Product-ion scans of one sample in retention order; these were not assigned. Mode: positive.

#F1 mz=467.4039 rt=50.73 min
109.0542 (163)
123.0671 (135)
137.0726 (155)
155.0994 (536)
183.1506 (177)
183.9763 (618)
211.1537 (222)
239.1994 (641)
449.3599 (122)
450.3008 (999)

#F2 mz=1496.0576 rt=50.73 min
706.6142 (617)
707.5209 (185)
708.5407 (110)
740.4968 (210)
756.6501 (108)
789.6450 (177)
790.5730 (999)
804.6709 (160)
1422.0195 (143)
1437.0988 (116)

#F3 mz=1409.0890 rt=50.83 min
703.5686 (668)
705.2607 (22)
706.6066 (729)
717.6476 (28)
720.5416 (90)
809.7052 (29)
889.6259 (999)
1350.0045 (25)

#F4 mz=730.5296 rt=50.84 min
183.9893 (999)
546.5273 (30)
547.5436 (97)
670.4587 (148)
671.4519 (854)
672.3748 (27)

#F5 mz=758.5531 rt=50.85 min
184.0237 (999)
185.0067 (231)
185.9807 (96)
361.3047 (22)
398.2420 (143)
740.5369 (39)

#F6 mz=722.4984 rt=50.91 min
184.0013 (385)
184.9922 (21)
538.4910 (35)
539.4910 (131)
581.4542 (999)
582.2131 (46)
662.4985 (112)
663.4993 (422)
704.5037 (22)

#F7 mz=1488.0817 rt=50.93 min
706.5167 (773)
707.5826 (28)
720.5240 (124)
781.6664 (27)
782.5736 (999)
796.5500 (135)
889.6967 (41)
965.5673 (56)
1429.0428 (54)

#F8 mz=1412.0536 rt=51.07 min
706.5367 (937)
707.5361 (999)
720.5841 (133)
721.5735 (143)
889.5625 (55)
890.6877 (72)
1354.0637 (51)

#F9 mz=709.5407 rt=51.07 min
124.9990 (38)
184.0720 (999)
185.0756 (358)
186.0762 (322)
187.0797 (45)

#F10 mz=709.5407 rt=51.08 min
184.0072 (999)
184.9848 (445)
185.9574 (362)
186.9556 (57)

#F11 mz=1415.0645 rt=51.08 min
706.5561 (337)
707.5420 (999)
708.5266 (965)
709.5191 (377)
720.6345 (50)
721.6577 (116)
722.5947 (126)
723.6077 (76)
891.7141 (73)
1356.0319 (56)

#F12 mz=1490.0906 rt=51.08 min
706.6719 (466)
707.5848 (675)
708.6644 (337)
732.5435 (160)
733.7225 (171)
757.6724 (141)
758.6033 (191)
782.5845 (454)
783.6173 (999)
784.5790 (565)

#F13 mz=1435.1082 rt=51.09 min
703.6589 (517)
706.5710 (775)
720.5530 (93)
728.5825 (61)
729.5605 (662)
732.5311 (707)
746.5405 (65)
889.5814 (999)
915.5615 (832)
1375.9774 (37)

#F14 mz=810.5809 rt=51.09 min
124.9991 (39)
184.0721 (999)
185.0757 (230)
186.0764 (148)
187.0799 (21)

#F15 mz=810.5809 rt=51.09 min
183.9832 (999)
185.0006 (266)
186.0015 (152)
669.5544 (32)
792.5685 (45)

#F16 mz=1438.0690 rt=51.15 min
706.5502 (895)
720.6407 (156)
732.5562 (999)
746.6313 (130)
889.6863 (51)
915.6749 (58)
1379.0808 (52)

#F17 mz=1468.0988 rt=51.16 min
124.9991 (45)
184.0719 (999)
185.0755 (205)
186.0762 (113)

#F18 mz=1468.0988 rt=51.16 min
732.5795 (244)
733.6091 (777)
734.5822 (999)
735.5739 (748)
736.5657 (276)
747.5563 (134)
748.5637 (168)
749.5804 (106)
918.6072 (73)
1409.0172 (73)

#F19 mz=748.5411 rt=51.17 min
184.0367 (999)
496.3966 (28)
564.5841 (25)
565.5292 (118)
688.5781 (66)
689.5059 (414)
730.5626 (415)

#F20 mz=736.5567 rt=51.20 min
124.9990 (39)
184.0719 (999)
185.0755 (428)
186.0762 (455)
187.0797 (104)

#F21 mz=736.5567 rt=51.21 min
183.9922 (999)
184.9891 (440)
186.0008 (549)
186.9512 (154)
188.0267 (27)

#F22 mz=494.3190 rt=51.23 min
104.0257 (40)
183.9940 (999)
237.1481 (27)
265.1697 (39)
266.2477 (27)
476.3000 (934)
477.2509 (29)

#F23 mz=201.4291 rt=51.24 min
90.1067 (115)
103.1386 (115)
141.1292 (999)
141.9429 (183)
159.8535 (347)
169.0873 (174)
170.0244 (165)
183.0722 (593)
184.1656 (284)
185.1824 (202)

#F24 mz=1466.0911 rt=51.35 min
732.5245 (539)
733.5477 (999)
734.5321 (575)
746.5237 (71)
747.5573 (140)
748.5470 (92)
915.5808 (33)
916.6086 (65)
917.6205 (44)
1407.1271 (54)

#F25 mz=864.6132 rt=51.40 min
540.5599 (111)
679.6014 (999)
723.6465 (109)
804.6564 (46)
806.5719 (39)
846.5956 (44)

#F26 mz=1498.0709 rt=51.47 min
732.5847 (687)
733.5859 (269)
734.5755 (150)
746.6516 (106)
764.6185 (187)
765.5851 (398)
766.5795 (999)
780.6838 (121)
915.6475 (82)
1439.0903 (87)

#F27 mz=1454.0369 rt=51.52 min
706.6465 (287)
720.7081 (325)
721.6602 (293)
722.5817 (387)
732.7186 (112)
733.5892 (283)
734.6522 (172)
748.4361 (999)
749.1731 (108)
1395.0420 (141)

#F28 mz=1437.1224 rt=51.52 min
704.7297 (219)
705.6425 (763)
732.6349 (999)
733.4969 (199)
746.6210 (178)
835.5054 (86)
915.5977 (979)
916.8097 (275)
917.7476 (117)
1419.2467 (57)

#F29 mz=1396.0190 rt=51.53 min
663.8190 (43)
664.5569 (447)
678.5999 (61)
690.6422 (64)
706.7513 (30)
732.6215 (999)
733.5752 (35)
746.5441 (32)
1322.9998 (39)
1336.8691 (113)

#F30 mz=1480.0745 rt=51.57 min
730.6477 (28)
732.5555 (478)
733.5962 (26)
746.6078 (87)
747.5444 (57)
748.5600 (999)
762.5203 (94)
915.7478 (26)
931.5768 (60)
1420.9976 (131)

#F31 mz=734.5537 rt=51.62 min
184.0168 (999)
185.0163 (291)
185.9901 (119)

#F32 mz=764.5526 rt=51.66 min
183.9664 (999)
480.5102 (31)
524.3154 (136)
579.6334 (22)
623.4866 (363)
705.5264 (59)
746.5917 (75)

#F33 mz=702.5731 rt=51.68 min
184.0605 (108)
520.5730 (40)
521.5757 (41)
522.5696 (106)
539.6088 (30)
540.5402 (53)
561.5766 (75)
684.5635 (999)
685.4208 (31)

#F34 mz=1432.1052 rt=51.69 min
701.5881 (169)
702.5961 (577)
705.6359 (999)
728.5973 (312)
729.6338 (688)
732.5416 (197)
733.5146 (295)
888.6353 (624)
912.7465 (611)
1416.0592 (174)

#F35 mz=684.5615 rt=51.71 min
264.2256 (556)
265.2451 (602)
266.2561 (196)
502.5619 (239)
503.5551 (546)
504.5193 (999)
505.5027 (98)
506.5293 (151)
521.5769 (174)
522.5314 (319)

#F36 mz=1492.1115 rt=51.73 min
98.9838 (44)
124.9991 (103)
184.0720 (999)
185.0754 (103)

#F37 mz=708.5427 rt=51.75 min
124.9986 (29)
184.0718 (999)
185.0753 (324)
186.0761 (170)

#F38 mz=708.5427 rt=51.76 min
183.9836 (999)
184.9923 (366)
185.9897 (158)
187.0510 (38)
690.6353 (42)

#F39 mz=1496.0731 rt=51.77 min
732.5499 (935)
733.4187 (45)
746.6553 (116)
748.6354 (97)
763.6283 (50)
764.5889 (999)
778.6179 (105)
915.6848 (65)
947.5693 (59)
1437.1169 (95)

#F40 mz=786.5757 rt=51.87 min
124.9991 (106)
127.0032 (29)
184.0721 (999)
185.0756 (383)
186.0763 (373)
187.0800 (80)

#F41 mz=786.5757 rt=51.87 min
184.0027 (999)
185.0381 (543)
186.0126 (473)
187.0648 (123)
528.4714 (22)
727.7059 (26)

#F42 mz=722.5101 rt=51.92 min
146.1223 (61)
160.2107 (63)
184.0717 (999)
185.0753 (182)
186.0751 (75)
195.1866 (60)
366.2273 (90)
368.1306 (68)
392.8427 (66)
615.3266 (59)

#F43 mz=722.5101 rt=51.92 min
184.0363 (335)
185.0033 (97)
186.0750 (38)
336.2411 (115)
361.2678 (310)
362.2371 (999)
363.2366 (22)
387.3638 (70)
663.6322 (21)
704.5455 (173)

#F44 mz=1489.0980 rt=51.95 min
705.8215 (172)
706.6835 (706)
707.6780 (529)
782.5966 (787)
783.5723 (999)
784.6692 (208)
796.7452 (119)
965.7458 (160)
966.7416 (263)
967.6493 (300)

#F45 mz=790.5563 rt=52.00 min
184.0342 (124)
478.4586 (24)
605.5881 (960)
649.5594 (999)
772.5502 (29)

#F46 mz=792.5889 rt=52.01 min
183.9960 (999)
184.8360 (27)
506.3469 (30)
605.7513 (32)
606.6511 (59)
607.5651 (225)
623.6226 (532)
650.5719 (39)
651.5232 (175)
774.6232 (28)

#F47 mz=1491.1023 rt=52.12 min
732.5462 (999)
733.5404 (953)
746.5845 (134)
747.5936 (107)
758.5641 (958)
759.5892 (965)
772.5917 (159)
773.6802 (135)
783.6478 (65)
1432.0686 (89)

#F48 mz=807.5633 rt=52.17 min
184.0334 (999)
185.0374 (170)
624.4625 (28)
747.6929 (52)
748.5564 (148)

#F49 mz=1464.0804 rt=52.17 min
705.8420 (63)
706.5934 (526)
720.6300 (75)
732.5735 (999)
746.5801 (152)
758.6003 (627)
759.5867 (75)
772.6067 (91)
941.6554 (75)
942.6295 (62)

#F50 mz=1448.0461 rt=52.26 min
483.3503 (46)
665.5851 (60)
690.4979 (999)
732.8704 (66)
758.5975 (718)
772.6643 (80)
782.7498 (181)
783.6346 (50)
873.5828 (51)
1429.9750 (202)

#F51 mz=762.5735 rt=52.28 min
124.9991 (37)
184.0719 (999)
185.0755 (407)
186.0761 (432)
187.0799 (107)

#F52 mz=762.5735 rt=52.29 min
183.9759 (999)
185.0069 (530)
186.0118 (446)
187.0043 (117)
188.0620 (25)
524.3017 (24)
621.5172 (58)
703.6357 (24)

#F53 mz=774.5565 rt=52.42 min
183.9971 (999)
388.2667 (38)
389.2449 (49)
496.4645 (65)
591.6187 (127)
633.6152 (376)
714.5742 (41)
715.5793 (299)
756.5289 (813)
757.5525 (77)

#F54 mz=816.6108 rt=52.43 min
184.0653 (34)
631.5955 (323)
675.5580 (999)
676.3969 (22)
756.6440 (41)
758.6074 (218)
798.6260 (33)

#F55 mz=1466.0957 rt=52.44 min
706.5217 (552)
707.5986 (828)
708.5918 (437)
721.5869 (114)
733.6499 (131)
758.5933 (476)
759.6059 (999)
760.6000 (547)
773.5712 (109)
1406.9823 (138)

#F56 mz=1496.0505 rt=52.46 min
690.5371 (364)
739.5745 (131)
740.5723 (807)
754.7015 (165)
758.6281 (999)
766.8167 (369)
808.6987 (411)
941.7350 (136)
1438.9200 (235)
1480.1277 (181)

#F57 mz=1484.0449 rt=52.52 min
676.5544 (488)
677.5698 (513)
703.6503 (344)
758.6310 (289)
782.4995 (646)
808.7471 (355)
809.4882 (446)
822.8578 (195)
965.6832 (999)
1467.0339 (317)

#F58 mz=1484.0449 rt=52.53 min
676.4210 (999)
692.9099 (220)
722.5597 (261)
723.5850 (188)
726.5593 (321)
758.5781 (191)
759.5745 (209)
762.5050 (269)
808.6543 (876)
1424.9899 (261)

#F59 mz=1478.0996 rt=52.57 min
720.5700 (570)
721.5881 (856)
722.5770 (500)
735.6028 (106)
758.6057 (601)
759.5783 (999)
760.5677 (524)
773.6140 (162)
774.7078 (111)
1421.1416 (116)

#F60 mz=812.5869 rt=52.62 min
124.9990 (39)
184.0720 (999)
185.0755 (371)
186.0762 (346)
187.0797 (74)
207.9964 (83)
605.5477 (24)
671.4957 (32)

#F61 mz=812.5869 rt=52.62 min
184.0000 (999)
184.9967 (398)
186.0065 (382)
186.9489 (91)
207.9569 (97)
605.6116 (107)
627.5482 (156)
671.4996 (187)
725.5615 (102)
769.4783 (225)

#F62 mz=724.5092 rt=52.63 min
184.0116 (76)
186.1380 (48)
359.2361 (172)
360.2795 (305)
361.2580 (250)
364.2576 (707)
365.2562 (999)
366.2455 (518)
583.5201 (146)
706.5297 (445)

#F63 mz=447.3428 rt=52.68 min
83.0774 (21)
85.0896 (200)
99.0536 (141)
141.0704 (669)
148.9616 (49)
289.0394 (999)
307.1626 (288)
431.0922 (57)

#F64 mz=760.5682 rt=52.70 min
184.0128 (999)
185.0043 (285)
186.0034 (115)

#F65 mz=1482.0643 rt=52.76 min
721.6002 (601)
722.5319 (999)
723.5531 (389)
737.6935 (143)
758.4825 (232)
759.5907 (413)
760.6029 (951)
761.6619 (468)
762.6398 (230)
1423.2229 (134)

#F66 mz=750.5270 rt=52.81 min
184.0387 (43)
361.2647 (130)
362.2823 (217)
363.2648 (137)
388.2617 (662)
389.2593 (999)
390.2651 (619)
609.5913 (222)
732.5780 (356)

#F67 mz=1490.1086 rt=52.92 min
706.6456 (51)
732.5441 (944)
746.5964 (144)
758.5563 (999)
772.6512 (152)
784.6390 (47)
843.6090 (25)
915.5966 (71)
941.7563 (53)
1431.0839 (61)

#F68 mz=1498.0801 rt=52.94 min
690.5372 (441)
691.5314 (707)
692.6117 (373)
808.5604 (581)
809.5837 (999)
810.5717 (790)
822.6210 (82)
823.6143 (173)
824.6185 (128)
1441.1904 (87)

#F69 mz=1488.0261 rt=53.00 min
599.5452 (87)
704.8703 (67)
706.4788 (746)
730.5486 (79)
758.6770 (177)
782.6896 (999)
784.7233 (107)
796.7822 (154)
968.7197 (87)
1429.0083 (128)

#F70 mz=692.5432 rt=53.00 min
124.9991 (34)
184.0720 (999)
185.0755 (257)
186.0762 (120)

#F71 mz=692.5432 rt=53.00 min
184.0200 (999)
184.9659 (331)
185.9790 (120)
450.3282 (23)
451.3741 (44)
452.2717 (34)
551.4871 (99)

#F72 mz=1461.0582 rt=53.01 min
599.4766 (272)
704.5035 (999)
730.4646 (266)
740.5781 (318)
758.7786 (917)
772.5711 (367)
773.5707 (306)
830.5321 (232)
941.7323 (315)
942.6520 (629)

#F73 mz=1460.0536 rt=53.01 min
650.4883 (520)
676.4652 (881)
678.4967 (635)
702.4552 (744)
754.6401 (579)
758.5806 (999)
782.6890 (334)
784.6960 (700)
1337.1857 (382)
1400.9725 (578)

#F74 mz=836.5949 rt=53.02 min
184.0285 (999)
185.0296 (269)
186.0363 (81)
651.5728 (494)
818.6381 (36)

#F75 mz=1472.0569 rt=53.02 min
690.5682 (679)
704.5745 (74)
782.5780 (999)
796.6549 (130)
873.6906 (22)
965.6608 (71)
1413.1724 (64)

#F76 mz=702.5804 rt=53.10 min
108.9052 (22)
184.0718 (615)
185.0747 (27)
198.8327 (21)
256.2614 (161)
266.2820 (183)
284.2926 (330)
302.3028 (87)
504.5101 (69)
522.5203 (999)

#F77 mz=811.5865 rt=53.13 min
124.9989 (37)
184.0719 (999)
185.0755 (301)
186.0762 (213)
187.0798 (22)

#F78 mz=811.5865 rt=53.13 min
184.0049 (999)
184.9755 (380)
186.0109 (257)
186.9847 (36)

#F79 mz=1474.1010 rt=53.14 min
690.5476 (704)
691.5516 (28)
704.6168 (91)
783.6226 (30)
784.6025 (999)
785.3657 (28)
798.6168 (131)
873.6599 (32)
967.6482 (73)
1415.0658 (44)

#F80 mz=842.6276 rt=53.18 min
184.0161 (193)
655.6192 (84)
656.6235 (149)
657.5588 (999)
658.2565 (25)
701.6453 (37)
783.6450 (27)
784.6476 (84)
824.7028 (59)

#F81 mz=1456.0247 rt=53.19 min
575.5320 (999)
576.6144 (194)
577.6028 (210)
599.5634 (357)
600.6788 (476)
717.6562 (726)
740.7246 (559)
741.5437 (379)
767.5890 (247)
856.6072 (241)

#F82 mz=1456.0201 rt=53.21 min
575.5358 (999)
599.5240 (592)
690.5508 (225)
716.4922 (353)
720.4586 (160)
735.4351 (176)
740.6343 (947)
766.5133 (385)
892.5707 (296)
1073.4856 (184)

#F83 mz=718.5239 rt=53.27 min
184.0922 (32)
549.4985 (25)
575.5743 (103)
576.5740 (137)
577.4714 (999)
578.2146 (34)

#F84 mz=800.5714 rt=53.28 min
184.0151 (999)
184.8549 (31)
414.3220 (44)
415.2843 (91)
416.2578 (46)
617.5020 (73)
659.5623 (55)
740.5524 (160)
741.5349 (278)
782.5936 (937)

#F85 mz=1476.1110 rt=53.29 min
690.5795 (516)
691.5645 (668)
692.5749 (500)
705.5844 (108)
784.6027 (569)
785.5974 (999)
786.5867 (710)
798.7765 (112)
799.6990 (115)
1417.0620 (130)

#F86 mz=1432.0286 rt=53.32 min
575.6194 (776)
576.7681 (159)
648.5587 (185)
690.6410 (183)
704.6288 (86)
716.6830 (999)
742.7585 (92)
765.4721 (47)
784.7089 (43)
1233.8721 (74)

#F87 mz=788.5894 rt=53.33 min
120.9653 (81)
124.9991 (87)
127.0030 (25)
164.0072 (56)
184.0720 (999)
185.0755 (322)
186.0762 (328)
187.0799 (76)
647.4931 (31)

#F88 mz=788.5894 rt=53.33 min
184.0016 (636)
185.0014 (266)
186.0021 (253)
186.9839 (69)
647.5449 (893)
665.6279 (71)
729.5364 (28)
745.4717 (999)
746.1978 (39)
770.5186 (38)

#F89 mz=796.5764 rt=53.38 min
183.9852 (999)
196.0101 (31)
625.5607 (30)
626.5977 (86)
627.4977 (340)
655.6145 (106)
737.5103 (52)
753.4453 (134)
764.5615 (38)
778.5159 (20)

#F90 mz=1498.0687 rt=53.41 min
690.5101 (827)
704.6488 (100)
708.6572 (74)
790.6318 (81)
791.7438 (149)
792.6683 (104)
806.8911 (81)
808.5658 (999)
822.7095 (185)
991.6459 (115)

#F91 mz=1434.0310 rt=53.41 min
575.5676 (967)
576.4559 (805)
577.6013 (240)
650.5306 (563)
676.7235 (218)
701.5181 (212)
716.6385 (357)
717.6424 (593)
784.6702 (999)
1375.1010 (459)

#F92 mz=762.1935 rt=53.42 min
183.9975 (999)
184.9731 (401)
186.0012 (201)
355.1090 (164)
357.0348 (165)
371.0845 (217)
373.0811 (224)
447.0901 (161)
621.4812 (537)
719.4712 (500)

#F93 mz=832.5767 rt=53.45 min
184.0106 (999)
647.4346 (47)
649.6025 (50)
676.5266 (25)
691.5258 (26)
772.5886 (38)
773.4948 (243)
814.5770 (254)

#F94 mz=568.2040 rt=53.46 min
184.0717 (47)
237.0776 (999)
238.0781 (303)
239.0742 (555)
311.0954 (28)
313.0923 (31)

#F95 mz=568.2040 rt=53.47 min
237.0148 (999)
238.0034 (425)
239.0282 (684)
311.0386 (81)
312.1159 (52)
313.0895 (159)
387.1791 (54)
447.1122 (93)
461.1708 (74)
550.5485 (68)

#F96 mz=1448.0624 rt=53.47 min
690.5481 (818)
704.6750 (72)
758.5964 (999)
772.5795 (154)
873.6838 (44)
941.6626 (86)
1389.0488 (70)

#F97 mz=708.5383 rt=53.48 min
184.0719 (999)
185.0755 (246)
186.0762 (114)
708.5367 (27)

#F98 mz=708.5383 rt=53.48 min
184.0448 (999)
185.0226 (308)
185.9972 (118)

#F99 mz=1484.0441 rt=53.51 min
576.5632 (402)
625.6545 (257)
626.5622 (999)
692.6191 (745)
693.6681 (569)
767.4541 (839)
768.6193 (249)
790.9727 (452)
791.6685 (761)
792.7671 (331)

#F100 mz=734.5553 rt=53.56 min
184.0089 (999)
184.9839 (211)
185.9891 (118)
593.5675 (46)

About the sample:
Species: Mus musculus
Method: LC-MS/MS lipidomics, HSS T3 column, Velos Orbitrap, positive mode
Material: lung
Strain: C57BL/6J
Data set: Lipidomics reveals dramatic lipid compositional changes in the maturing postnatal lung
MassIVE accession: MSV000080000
